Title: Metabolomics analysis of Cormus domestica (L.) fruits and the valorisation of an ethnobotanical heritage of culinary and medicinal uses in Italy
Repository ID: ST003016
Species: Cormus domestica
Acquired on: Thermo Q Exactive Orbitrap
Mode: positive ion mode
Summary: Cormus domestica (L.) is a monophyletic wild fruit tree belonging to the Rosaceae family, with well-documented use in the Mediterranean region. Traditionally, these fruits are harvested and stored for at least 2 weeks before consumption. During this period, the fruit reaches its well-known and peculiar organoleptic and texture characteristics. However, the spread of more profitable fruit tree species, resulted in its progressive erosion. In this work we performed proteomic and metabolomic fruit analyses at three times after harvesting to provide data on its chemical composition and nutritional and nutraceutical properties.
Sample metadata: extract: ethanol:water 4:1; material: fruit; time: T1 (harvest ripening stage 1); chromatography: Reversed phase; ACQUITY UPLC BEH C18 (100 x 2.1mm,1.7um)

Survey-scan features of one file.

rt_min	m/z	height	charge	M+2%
12.68	424.8962	2.5e6	-	-
12.68	168.9955	1.6e6	-	-
12.69	576.5344	3.1e6	1	-
12.69	380.8754	1.3e6	-	-
12.70	569.4324	8.9e6	1	9
12.70	548.5032	5.8e6	1	10
12.70	560.5033	2.2e6	1	-
12.70	475.4140	1.7e6	1	-
12.70	107.0490	1.3e6	-	-
12.70	628.8583	9.8e5	-	-
12.71	239.1613	1.6e6	-	-
12.71	425.2141	1.1e6	-	-
12.72	294.9386	4.1e6	-	-
12.72	204.9567	1.5e6	-	-
12.72	80.9477	9.1e5	-	-
12.73	631.4691	3.1e6	1	-
12.73	356.9089	3.0e6	-	-
12.73	149.0229	1.7e6	-	-
12.73	610.5398	1.6e6	1	-
12.73	297.1959	1.2e6	-	-
12.74	225.1093	1.9e6	-	-
12.74	239.1250	1.5e6	-	-
12.75	852.6524	1.4e6	1	-
12.75	566.8881	1.4e6	-	-
12.77	492.8836	1.6e6	-	-
12.77	657.4844	1.3e6	1	-
12.78	236.0712	1.8e6	-	-
12.80	129.0520	5.6e6	-	-
12.80	216.9223	1.2e6	-	-
12.80	162.9914	9.7e5	-	-
12.80	141.0883	1.2e6	-	-
12.80	327.1774	9.5e5	-	-
12.82	676.5843	1.9e6	1	-
12.82	162.9913	9.6e5	-	-
12.86	149.0230	1.7e6	-	-
12.87	129.0300	2.0e6	-	-
12.88	185.1145	5.5e6	-	-
12.88	171.0988	3.3e6	-	-
12.89	162.9915	1.3e6	-	-
12.89	120.1017	9.5e5	-	-
12.92	241.1406	1.2e6	-	-
12.93	288.9216	7.5e6	-	-
12.94	162.9914	1.2e6	-	-
12.95	213.1457	1.7e6	-	-
12.96	879.7400	2.2e6	-	-
12.96	295.1877	1.2e6	-	-
12.96	149.0059	1.1e6	-	-
12.97	220.9342	8.6e6	-	-
12.97	157.0833	4.6e6	-	-
12.97	201.1094	2.8e6	-	-
12.97	255.1563	1.6e6	-	-
12.97	211.0937	1.1e6	-	-
12.98	880.7435	1.3e6	-	-
12.99	105.0395	5.0e6	-	-
12.99	200.1335	1.1e6	-	-
12.99	281.0481	3.4e6	-	-
12.99	102.0090	1.6e6	-	-
13.00	151.0449	5.1e6	1	-
13.00	312.8881	3.5e6	-	-
13.00	137.0657	3.0e6	-	-
13.00	119.0551	2.7e6	-	-
13.00	302.1441	2.2e6	-	-
13.00	149.0062	1.6e6	-	-
13.00	184.9731	4.2e6	-	-
13.00	167.0581	2.7e6	-	-
13.00	866.6679	2.7e6	1	-
13.00	166.0611	2.1e6	-	-
13.00	149.0181	1.4e6	-	-
13.00	116.9899	1.3e6	-	-
13.00	418.8793	1.2e6	-	-
13.00	237.1093	1.2e6	-	-
13.01	441.8201	1.3e6	2	-
13.01	119.0187	3.6e6	-	-
13.02	591.4951	3.8e6	1	-
13.02	134.0377	3.1e6	-	-
13.02	350.8920	1.6e6	-	-
13.02	181.0831	1.0e6	-	-
13.03	152.9469	5.7e6	-	-
13.03	161.0292	3.1e6	-	-
13.03	145.9540	1.4e6	-	-
13.04	151.0813	1.2e6	-	-
13.04	246.9435	4.3e6	-	-
13.04	244.9008	3.0e6	-	-
13.04	282.9047	2.1e6	-	-
13.04	278.9698	2.0e6	-	-
13.04	191.0224	1.8e6	-	-
13.04	214.9171	1.7e6	-	-
13.04	374.8584	1.4e6	-	-
13.04	235.0849	1.3e6	-	-
13.05	130.9874	5.5e6	-	-
13.05	308.8682	1.6e6	-	-
13.05	248.8964	1.2e6	-	-
13.05	141.1384	1.0e6	-	-
13.05	267.0385	9.2e5	-	-
13.05	121.0170	8.0e6	-	-
13.05	102.9701	6.0e6	-	-
13.05	265.0228	3.5e6	-	-
13.05	162.9913	3.2e6	-	-
13.05	88.9523	1.2e6	-	-
13.05	144.0323	1.2e6	-	-
13.05	197.0781	1.0e6	-	-
13.05	201.0060	9.6e5	-	-
13.06	153.0047	9.4e6	-	-
13.06	163.9873	9.4e6	-	-
13.06	168.9800	7.2e6	-	-
13.06	142.0347	6.4e6	-	-
13.06	88.9908	5.7e6	-	-
13.06	143.9966	2.2e6	-	-
13.06	199.0108	2.1e6	-	-
13.06	153.0427	1.3e6	-	-
13.06	409.2708	1.2e6	-	-
13.06	190.0383	1.1e6	-	-
13.06	306.8712	2.7e6	-	-
13.06	208.9395	1.5e6	-	-
13.06	162.0053	1.4e6	-	-
13.06	203.0585	1.3e6	-	-
13.06	117.9819	1.3e6	-	-
13.07	131.9612	4.1e6	-	-
13.07	246.8977	2.0e6	-	-
13.07	118.9900	2.0e6	-	-
13.07	176.0226	1.1e6	-	-
13.07	310.8671	1.0e6	-	-
13.07	306.9319	3.7e6	-	-
13.07	305.9346	1.1e6	-	-
13.08	163.0274	1.5e6	-	-
13.08	178.9103	1.4e6	-	-
13.08	174.9673	1.2e6	-	-
13.08	129.9795	7.8e6	-	-
13.08	274.9057	7.3e6	-	-
13.08	177.9804	7.1e6	-	-
13.08	70.9803	6.8e6	-	-
13.08	143.9588	4.6e6	-	-
13.08	162.9914	3.0e6	-	-
13.08	176.9134	2.5e6	-	-
13.08	240.8805	2.4e6	-	-
13.08	132.9826	2.1e6	-	-
13.08	172.9706	2.0e6	-	-
13.08	127.9639	1.6e6	-	-
13.08	242.8795	1.5e6	-	-
13.08	256.8944	1.3e6	-	-
13.08	170.9777	1.2e6	-	-
13.08	208.0111	1.2e6	-	-
13.08	462.7920	1.0e6	-	-
13.08	895.7136	1.0e6	-	-
13.08	424.8343	1.0e6	-	-
13.09	238.8836	4.6e6	-	-
13.09	296.8735	4.0e6	1	-
13.09	100.9582	3.9e6	-	-
13.09	205.9874	3.6e6	-	-
13.09	131.9749	3.3e6	-	-
13.09	168.9472	3.0e6	-	-
13.09	314.8849	2.4e6	-	-
13.09	108.9259	2.2e6	-	-
13.09	174.9828	2.1e6	-	-
13.09	172.9723	2.0e6	-	-
13.09	123.9825	1.8e6	-	-
13.09	316.8837	1.6e6	-	-
13.09	170.9441	1.5e6	-	-
13.09	337.8999	1.5e6	3	-
13.09	339.8983	1.3e6	-	-
13.09	131.0013	1.2e6	-	-
13.09	286.9587	1.2e6	-	-
13.09	190.9894	1.2e6	-	-
13.09	290.9177	1.0e6	-	-
13.09	159.9900	9.8e5	-	-
13.09	200.9733	7.4e6	-	-
13.09	294.8766	3.5e6	-	-
13.09	105.9628	3.1e6	-	-
13.09	207.0015	2.6e6	-	-
13.09	335.9034	1.2e6	-	-
13.09	110.9228	1.2e6	-	-
13.09	279.9105	1.1e6	-	-
13.09	180.9090	9.8e5	-	-
13.10	143.9502	8.7e6	1	-
13.10	130.9874	6.7e6	-	-
13.10	332.8951	4.7e6	1	41
13.10	184.9853	2.5e6	-	-
13.10	364.8606	9.1e5	-	-
13.10	160.9597	5.6e6	-	-
13.10	428.8292	1.0e6	-	-
13.11	153.9482	8.6e6	-	-
13.11	591.4952	8.4e6	1	-
13.11	167.9630	1.6e6	-	-
13.11	136.9539	1.5e6	-	-
13.11	608.4724	1.0e6	-	-
13.11	162.9584	4.2e6	-	-
13.11	205.0048	4.1e6	-	-
13.11	204.9690	2.9e6	-	-
13.11	429.2396	1.8e6	1	-
13.11	186.9941	1.5e6	-	-
13.11	174.9678	1.4e6	-	-
13.11	109.9585	1.3e6	-	-
13.11	300.8690	1.2e6	-	-
13.11	426.8310	1.1e6	-	-
13.11	186.9812	9.9e5	-	-
13.11	195.0174	9.4e5	-	-
13.12	288.9894	1.8e6	-	-
13.12	149.0183	1.8e6	-	-
13.12	122.0962	1.8e6	-	-
13.12	107.9597	1.7e6	-	-
